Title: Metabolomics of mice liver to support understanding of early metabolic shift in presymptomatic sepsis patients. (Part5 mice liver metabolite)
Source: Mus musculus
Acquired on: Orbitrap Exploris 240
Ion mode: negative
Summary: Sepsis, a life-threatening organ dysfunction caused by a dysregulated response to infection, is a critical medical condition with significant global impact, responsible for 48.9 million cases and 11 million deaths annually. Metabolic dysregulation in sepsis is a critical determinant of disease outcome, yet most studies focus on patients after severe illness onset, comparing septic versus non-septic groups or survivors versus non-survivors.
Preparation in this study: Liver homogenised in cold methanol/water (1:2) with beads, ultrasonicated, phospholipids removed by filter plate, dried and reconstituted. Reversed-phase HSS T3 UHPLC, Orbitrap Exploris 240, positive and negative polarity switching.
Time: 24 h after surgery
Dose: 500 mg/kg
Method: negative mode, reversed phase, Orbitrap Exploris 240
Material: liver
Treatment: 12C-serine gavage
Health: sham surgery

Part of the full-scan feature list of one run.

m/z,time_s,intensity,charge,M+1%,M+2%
103.040,271,1.1e5,-,-,-
633.127,271,1.0e5,-,-,-
343.995,271,9.8e4,1,15,-
191.020,271,9.4e4,-,-,-
339.838,271,8.2e4,-,-,-
764.989,271,7.9e4,-,-,-
687.046,271,5.6e4,-,-,-
229.937,271,4.9e4,-,-,-
185.947,271,4.9e4,-,-,-
175.942,271,4.4e4,-,-,-
766.990,271,4.4e4,-,-,-
157.931,271,3.7e4,-,-,-
143.952,271,3.6e4,-,-,-
247.962,271,1.5e5,-,-,-
237.934,271,1.5e5,1,6,28
227.905,271,1.0e5,-,-,-
229.902,271,6.8e4,-,-,-
369.099,272,1.3e5,-,-,-
371.119,272,3.9e4,-,-,-
245.114,273,9.1e4,-,-,-
296.956,273,1.2e5,-,-,-
313.959,273,1.2e5,-,-,-
250.922,273,1.2e5,-,-,-
265.019,273,9.7e4,-,-,-
286.928,273,7.0e4,-,-,-
303.930,273,7.0e4,-,-,-
276.899,273,4.4e4,-,-,-
163.847,274,1.6e5,-,-,-
161.850,274,1.5e5,-,-,-
219.863,274,1.4e5,-,-,-
209.834,274,1.3e5,-,-,-
238.875,274,1.2e5,-,-,-
293.885,274,1.1e5,-,-,-
187.873,274,1.1e5,-,-,-
148.879,274,9.9e4,-,-,-
129.867,274,9.8e4,-,-,-
283.856,274,7.7e4,-,-,-
213.873,274,7.0e4,-,-,-
123.878,274,7.0e4,-,-,-
189.871,274,6.7e4,-,-,-
91.912,274,6.5e4,-,-,-
265.890,274,6.4e4,-,-,-
252.916,274,5.9e4,-,-,-
143.884,274,5.5e4,-,-,-
195.811,274,5.0e4,-,-,-
285.853,274,4.9e4,-,-,-
240.872,274,4.6e4,-,-,-
165.844,274,4.6e4,-,-,-
220.909,274,4.4e4,-,-,-
210.880,274,4.2e4,-,-,-
295.882,274,3.1e4,-,-,-
258.146,275,8.6e4,-,-,-
407.052,276,1.6e5,-,-,-
488.917,276,1.5e5,-,-,-
390.933,276,1.3e5,-,-,-
445.943,276,1.0e5,-,-,-
375.960,276,9.9e4,-,-,-
385.989,276,9.3e4,-,-,-
231.135,276,8.5e4,-,-,-
487.909,276,8.3e4,-,-,-
331.036,276,8.0e4,-,-,-
455.972,276,7.4e4,-,-,-
407.898,276,7.2e4,-,-,-
332.958,276,7.1e4,-,-,-
400.962,276,6.7e4,-,-,-
365.932,276,6.7e4,-,-,-
633.840,276,5.4e4,-,-,-
111.020,276,4.8e4,-,-,-
392.930,276,4.1e4,-,-,-
394.946,276,3.7e4,-,-,-
110.976,276,3.1e4,-,-,-
426.911,276,3.0e4,-,-,-
219.081,278,4.6e4,-,-,-
103.040,278,9.9e4,-,-,-
245.114,279,1.0e5,-,-,-
336.060,280,1.1e5,-,-,-
179.981,280,3.3e4,-,-,-
185.875,280,3.1e4,-,-,-
199.899,280,1.3e5,-,-,-
293.885,280,9.9e4,-,-,-
133.907,280,9.3e4,-,-,-
265.890,280,5.9e4,-,-,-
210.879,280,3.7e4,-,-,-
123.902,281,1.5e5,-,-,-
656.715,282,8.4e4,-,-,-
307.856,283,1.8e5,-,-,-
257.914,283,8.4e4,-,-,-
231.871,283,1.0e5,-,-,-
159.869,283,7.2e4,-,-,-
178.880,283,5.7e4,-,-,-
554.720,283,5.3e4,-,-,-
258.182,283,2.9e4,-,-,-
326.830,284,1.5e5,1,12,-
182.897,284,8.1e4,-,-,-
138.907,284,6.5e4,-,-,-
316.801,284,5.0e4,1,18,61
297.827,284,4.7e4,-,-,-
172.868,285,1.4e5,-,-,-
292.167,285,7.8e4,-,-,-
136.910,285,1.8e5,-,-,-
126.881,285,1.8e5,-,-,-
153.900,285,8.5e4,-,-,-
197.890,285,7.5e4,-,-,-
275.880,285,5.9e4,-,-,-
149.887,285,5.4e4,-,-,-
258.916,285,5.0e4,-,-,-
349.836,285,3.3e4,-,-,-
328.828,286,6.2e4,-,-,-
240.855,286,4.7e4,-,-,-
334.864,286,4.3e4,-,-,-
533.774,287,3.7e4,-,-,-
137.036,287,3.0e4,-,-,-
436.969,288,5.0e4,-,-,-
252.916,289,7.5e4,-,-,-
171.879,289,4.0e4,-,-,-
126.874,289,3.5e4,-,-,-
224.895,290,3.9e4,-,-,-
201.889,292,7.5e4,-,-,-
165.844,292,7.3e4,-,-,-
451.121,292,3.4e4,-,-,-
187.873,293,1.3e5,-,-,-
223.902,293,1.0e5,-,-,-
189.870,293,9.1e4,-,-,-
213.873,293,8.9e4,-,-,-
133.907,293,8.9e4,-,-,-
195.811,293,8.6e4,-,-,-
283.856,293,7.1e4,-,-,-
157.863,293,4.2e4,-,-,-
285.853,293,4.2e4,-,-,-
203.886,293,4.0e4,-,-,-
203.844,293,3.5e4,-,-,-
219.863,294,1.6e5,-,-,-
129.867,294,1.4e5,-,-,-
238.875,294,1.4e5,-,-,-
148.879,294,1.1e5,-,-,-
123.878,294,9.8e4,-,-,-
197.808,294,9.4e4,-,-,-
257.819,294,8.3e4,-,-,-
228.846,294,8.2e4,-,-,-
91.912,294,7.4e4,-,-,-
242.887,294,6.2e4,-,-,-
240.872,294,6.1e4,-,-,-
143.884,294,5.9e4,-,-,-
122.894,294,5.3e4,-,-,-
145.881,294,4.7e4,-,-,-
199.805,294,4.7e4,-,-,-
210.879,294,4.3e4,-,-,-
119.908,294,4.2e4,-,-,-
221.842,295,1.6e5,-,-,-
259.130,295,1.6e5,-,-,-
98.907,296,4.1e4,-,-,-
234.924,297,3.8e4,-,-,-
157.899,297,4.0e4,-,-,-
279.906,298,4.7e4,-,-,-
226.900,299,5.5e4,-,-,-
230.843,299,5.2e4,-,-,-
611.718,299,3.7e4,-,-,-
134.988,300,8.4e4,-,-,-
207.919,300,4.3e4,-,-,-
141.868,300,4.0e4,-,-,-
169.925,300,3.3e4,-,-,-
167.928,300,1.0e5,-,-,-
494.790,300,7.9e4,-,-,-
237.934,300,5.6e4,-,-,-
227.905,300,5.3e4,-,-,-
229.902,300,4.6e4,-,-,-
163.929,300,3.9e4,-,-,-
137.036,300,3.1e4,-,-,-
404.846,300,3.0e4,-,-,-
543.120,302,1.1e5,-,-,-
529.051,302,8.6e4,-,-,-
492.122,302,7.0e4,-,-,-
465.103,302,6.8e4,-,-,-
389.943,302,5.7e4,-,-,-
418.958,302,3.3e4,-,-,-
427.915,303,1.6e5,-,-,-
335.061,303,1.5e5,-,-,-
429.912,303,1.4e5,-,-,-
571.132,303,1.3e5,-,-,-
588.066,303,1.3e5,-,-,-
256.955,303,1.2e5,-,-,-
366.998,303,9.9e4,-,-,-
512.929,303,9.4e4,-,-,-
431.063,303,9.0e4,-,-,-
135.032,303,8.9e4,-,-,-
326.057,303,8.9e4,-,-,-
414.945,303,8.7e4,-,-,-
339.838,303,8.3e4,-,-,-
383.042,303,7.9e4,-,-,-
188.941,303,7.8e4,-,-,-
320.173,303,6.9e4,-,-,-
395.932,303,6.6e4,-,-,-
511.920,303,5.8e4,-,-,-
466.923,303,5.3e4,-,-,-
397.031,303,5.1e4,-,-,-
229.937,303,4.9e4,-,-,-
431.909,303,4.8e4,-,-,-
175.942,303,4.5e4,-,-,-
205.035,303,4.4e4,-,-,-
157.931,303,4.3e4,-,-,-
408.002,303,4.2e4,-,-,-
434.986,303,4.0e4,-,-,-
475.132,303,4.0e4,-,-,-
480.991,303,3.9e4,-,-,-
143.952,303,3.9e4,-,-,-
461.979,303,3.8e4,-,-,-
410.001,303,3.2e4,-,-,-
411.008,303,3.0e4,-,-,-
311.843,303,3.0e4,-,-,-
424.974,303,2.9e4,-,-,-
110.976,304,3.5e4,-,-,-
469.955,304,3.4e4,-,-,-
341.836,304,3.4e4,-,-,-
679.080,305,3.2e4,-,-,-
227.905,306,5.6e4,-,-,-
267.848,306,5.2e4,-,-,-
255.822,307,9.9e4,-,-,-
187.109,307,8.8e4,-,-,-
259.816,307,3.6e4,-,-,-
237.934,308,5.3e4,-,-,-
307.856,309,1.8e5,-,-,-
153.913,310,9.1e4,-,-,-
143.884,310,6.4e4,-,-,-
230.843,310,6.2e4,-,-,-
85.947,310,5.6e4,-,-,-
157.863,310,3.8e4,-,-,-
463.793,310,3.1e4,-,-,-
657.717,310,3.1e4,-,-,-
138.056,311,5.5e4,-,-,-
187.873,312,1.2e5,-,-,-
197.808,312,1.2e5,-,-,-
195.811,312,1.1e5,-,-,-
165.844,312,8.3e4,-,-,-
283.856,312,7.9e4,-,-,-
242.887,312,7.0e4,-,-,-
119.908,312,4.7e4,-,-,-
185.875,312,4.1e4,-,-,-
155.909,312,3.5e4,-,-,-
216.871,312,3.5e4,-,-,-
210.879,312,3.5e4,-,-,-
146.935,312,3.3e4,-,-,-
215.905,312,2.9e4,-,-,-
257.819,313,9.5e4,-,-,-
203.844,313,3.6e4,-,-,-
203.886,313,5.7e4,-,-,-
126.874,313,3.8e4,-,-,-
309.856,313,3.6e4,-,-,-
238.875,314,1.4e5,-,-,-
129.867,314,1.4e5,-,-,-
228.846,314,1.1e5,-,-,-
293.885,314,1.0e5,-,-,-
213.873,314,9.9e4,-,-,-
285.853,314,5.5e4,-,-,-
265.890,314,4.9e4,-,-,-
275.918,314,4.3e4,-,-,-
611.717,315,4.0e4,-,-,-
295.882,316,3.0e4,-,-,-
199.899,316,9.3e4,-,-,-
453.786,316,7.6e4,1,19,-
482.790,316,6.1e4,-,-,-
185.884,316,4.4e4,-,-,-
171.879,316,3.6e4,-,-,-
251.104,318,1.5e5,-,-,-
511.793,318,1.1e5,-,-,-
465.787,318,9.8e4,-,-,-
656.715,318,9.2e4,-,-,-
248.904,318,8.2e4,-,-,-
303.913,318,7.5e4,-,-,-
279.906,318,5.3e4,-,-,-
498.785,318,4.3e4,-,-,-
321.985,318,3.9e4,-,-,-
233.097,319,8.0e4,-,-,-
226.900,319,5.8e4,-,-,-
285.909,319,4.6e4,-,-,-
357.961,319,4.3e4,-,-,-
556.720,319,3.4e4,-,-,-
527.916,320,6.4e4,-,-,-
445.907,320,4.3e4,-,-,-
482.918,321,1.1e5,-,-,-
372.964,321,1.0e5,-,-,-
351.056,321,8.7e4,-,-,-
419.959,321,5.2e4,-,-,-
450.981,321,4.3e4,-,-,-
265.851,322,7.4e4,-,-,-
203.886,323,5.9e4,-,-,-
312.095,323,3.4e4,-,-,-
240.872,324,4.6e4,-,-,-
318.798,324,3.9e4,-,-,-
349.837,325,4.0e4,-,-,-
466.817,325,3.5e4,-,-,-
159.896,325,3.4e4,-,-,-
326.830,325,1.8e5,1,11,-
144.067,325,1.3e5,-,-,-
231.871,325,1.0e5,-,-,-
233.861,325,5.1e4,-,-,-
484.789,325,4.6e4,-,-,-
304.908,325,4.4e4,-,-,-
265.119,326,6.3e4,-,-,-
224.895,327,6.2e4,-,-,-
157.863,327,3.7e4,-,-,-
145.881,327,3.3e4,-,-,-
167.928,328,1.5e5,-,-,-
129.867,328,1.4e5,-,-,-
201.889,328,1.2e5,-,-,-
228.846,328,1.1e5,-,-,-
144.923,328,1.1e5,-,-,-
148.879,328,1.1e5,-,-,-
123.878,328,1.0e5,-,-,-
213.915,328,9.6e4,-,-,-
293.885,328,9.2e4,-,-,-
223.902,328,9.2e4,-,-,-
173.926,328,8.7e4,-,-,-
189.870,328,7.8e4,-,-,-
165.844,328,7.8e4,-,-,-
283.856,328,7.1e4,-,-,-
157.899,328,6.9e4,-,-,-
252.916,328,6.8e4,-,-,-
143.884,328,6.3e4,-,-,-
275.880,328,5.6e4,-,-,-
279.906,328,5.2e4,-,-,-
285.853,328,4.4e4,-,-,-
119.908,328,3.9e4,-,-,-
159.897,328,3.7e4,-,-,-
375.843,328,3.4e4,-,-,-
210.879,328,3.3e4,-,-,-
724.703,328,3.1e4,-,-,-
130.936,328,3.0e4,-,-,-
265.890,328,3.9e4,-,-,-
494.790,329,8.3e4,1,28,-
328.828,329,6.5e4,-,-,-
235.858,329,4.0e4,-,-,-
112.040,330,4.2e4,-,-,-
334.961,330,9.0e4,-,-,-
332.964,330,8.3e4,-,-,-
252.997,330,4.2e4,-,-,-
103.920,330,4.0e4,-,-,-
531.970,330,3.8e4,-,-,-
199.007,330,3.6e4,-,-,-
189.940,330,3.3e4,-,-,-
186.934,330,3.2e4,-,-,-
100.953,330,3.2e4,-,-,-
315.049,331,1.8e5,-,-,-
232.931,331,1.6e5,-,-,-
457.146,331,1.6e5,-,-,-
331.030,331,1.6e5,-,-,-
298.984,331,1.3e5,-,-,-
335.043,331,1.3e5,-,-,-
548.132,331,1.3e5,-,-,-
330.022,331,1.3e5,-,-,-
638.916,331,1.2e5,1,37,-
359.055,331,1.2e5,-,-,-
766.040,331,1.2e5,-,-,-
188.942,331,1.1e5,-,-,-
288.091,331,1.1e5,-,-,-
262.018,331,1.0e5,-,-,-
447.177,331,1.0e5,-,-,-
325.014,331,1.0e5,-,-,-
429.978,331,9.6e4,-,-,-
154.089,331,9.6e4,-,-,-
591.106,331,9.4e4,-,-,-
265.023,331,9.0e4,-,-,-
255.044,331,8.7e4,-,-,-
316.057,331,8.4e4,-,-,-
240.109,331,8.4e4,-,-,-
461.159,331,7.8e4,-,-,-
229.937,331,7.6e4,-,-,-
322.998,331,7.4e4,-,-,-
306.028,331,6.8e4,-,-,-
157.931,331,6.1e4,-,-,-
626.148,331,5.9e4,-,-,-
316.018,331,5.7e4,-,-,-
473.988,331,5.5e4,-,-,-
143.952,331,5.5e4,-,-,-
302.080,331,5.2e4,-,-,-
290.057,331,4.8e4,-,-,-
465.983,331,4.8e4,-,-,-
609.913,331,4.8e4,-,-,-
367.026,331,4.8e4,-,-,-
175.942,331,4.2e4,-,-,-
611.913,331,3.9e4,-,-,-
324.006,331,3.6e4,-,-,-
146.935,331,3.5e4,-,-,-
305.020,331,3.4e4,-,-,-
334.097,331,3.2e4,-,-,-
180.034,331,3.2e4,-,-,-
203.087,331,3.0e4,-,-,-
463.983,332,1.8e5,-,-,-
355.076,332,1.2e5,-,-,-
349.868,332,1.2e5,1,18,-
557.154,332,1.0e5,-,-,-
171.116,332,9.7e4,-,-,-
241.083,332,9.3e4,-,-,-
272.048,332,8.1e4,-,-,-
299.919,332,7.5e4,-,-,-
334.035,332,7.4e4,-,-,-
277.060,332,7.3e4,-,-,-
309.984,332,7.1e4,-,-,-
434.980,332,6.7e4,-,-,-
319.993,332,6.1e4,-,-,-
185.947,332,5.0e4,-,-,-
